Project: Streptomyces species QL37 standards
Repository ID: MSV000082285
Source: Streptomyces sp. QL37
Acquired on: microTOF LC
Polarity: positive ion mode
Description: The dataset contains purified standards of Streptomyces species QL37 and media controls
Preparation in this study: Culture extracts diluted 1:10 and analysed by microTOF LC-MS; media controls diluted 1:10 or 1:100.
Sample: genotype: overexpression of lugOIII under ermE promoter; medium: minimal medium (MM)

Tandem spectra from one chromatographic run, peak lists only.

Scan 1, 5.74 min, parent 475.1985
strong (>30%): 291.102 279.102 321.113 303.103
medium (5-30%): 459.252 286.193 320.106 292.105 293.119 121.063 187.076 310.192 275.107 185.059 329.114 304.106 287.107 305.108 173.060 287.201 317.118 347.127

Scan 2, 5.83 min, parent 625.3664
strong (>30%): 622.028 513.239
medium (5-30%): 623.031 363.136 540.003 569.303 419.201 514.243 477.987 570.309 167.070 558.019 475.993 457.173 455.991
weak (<5%): 393.970 364.139 625.375 541.010 420.195 269.937 331.953

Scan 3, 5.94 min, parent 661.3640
strong (>30%): 661.367
medium (5-30%): 523.476 659.365 398.154 380.147 535.292 341.079 292.111 291.102 658.374
weak (<5%): 109.098 279.106 524.466 343.101 521.449 389.694 415.250 303.099 659.117 155.011 501.300 359.146

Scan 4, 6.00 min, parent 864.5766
strong (>30%): 864.580 366.135
medium (5-30%): 354.134 337.111 336.125 318.114 367.138 396.144 319.098 355.136 338.115
weak (<5%): 846.569 862.560 348.125 291.100 253.085 847.578 324.126 397.145 394.166 368.143 295.097

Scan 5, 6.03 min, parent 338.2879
strong (>30%): 338.286
medium (5-30%): 256.266 293.114 321.117 240.079 278.093 319.099 257.268 296.108 279.101 134.092 266.190 291.098 239.064
weak (<5%): 267.197 237.088 268.282 259.065 254.090 294.121 264.075 263.109

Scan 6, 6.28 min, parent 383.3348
strong (>30%): 383.336 381.321
medium (5-30%): 333.350 217.163 245.201 261.262 95.084 121.098 161.095 109.102 149.123
weak (<5%): 123.120 235.238

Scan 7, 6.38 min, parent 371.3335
strong (>30%): 371.334 369.317
medium (5-30%): 312.322 95.080 354.318 319.328 189.150 109.099 97.095 259.216 260.201 368.421 353.316 368.316

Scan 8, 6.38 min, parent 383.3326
strong (>30%): 383.333 381.325
medium (5-30%): 95.083 97.101 231.180 121.109 217.170 331.336 109.100 137.120 128.116 100.073 313.255 247.259 341.207
weak (<5%): 287.258 339.091 149.131 203.157 321.122 93.067 123.112

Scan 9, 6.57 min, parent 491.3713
strong (>30%): 491.372
medium (5-30%): 447.351 489.323
weak (<5%): 95.084 488.361 448.363 487.360

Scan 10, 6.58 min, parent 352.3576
strong (>30%): 352.361
medium (5-30%): 350.294

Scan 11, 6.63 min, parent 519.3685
strong (>30%): 516.348 517.371 515.354 499.262
medium (5-30%): 267.081 349.163

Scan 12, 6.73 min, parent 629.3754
strong (>30%): 629.376
weak (<5%): 497.261 496.274 553.362 441.244 440.208 627.515
